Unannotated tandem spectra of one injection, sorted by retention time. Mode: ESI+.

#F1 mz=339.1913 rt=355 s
strong (>30%): 339.190
medium (5-30%): 209.078 95.085 62.982 107.086 81.070 92.940 123.042
weak (<5%): 336.046 54.014

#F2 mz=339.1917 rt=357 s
strong (>30%): 339.190
medium (5-30%): 209.078 123.042 107.085 328.657 287.810 81.070
weak (<5%): 85.065

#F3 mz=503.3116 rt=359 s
strong (>30%): 503.310
medium (5-30%): 147.117 348.936 81.070

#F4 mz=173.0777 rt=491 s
strong (>30%): 173.079
medium (5-30%): 100.024 131.086

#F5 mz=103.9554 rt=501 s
strong (>30%): 62.929
medium (5-30%): 58.066

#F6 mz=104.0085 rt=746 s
strong (>30%): 97.008
medium (5-30%): 78.997 60.987 99.003
weak (<5%): 84.960

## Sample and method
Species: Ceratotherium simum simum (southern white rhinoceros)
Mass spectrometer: Q Exactive
Sex: female
Health: healthy
Method: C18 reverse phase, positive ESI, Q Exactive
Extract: methanol-water (1:1)
Material: feces
Study: SD Zoo - Rhino fecal samples 2019
MassIVE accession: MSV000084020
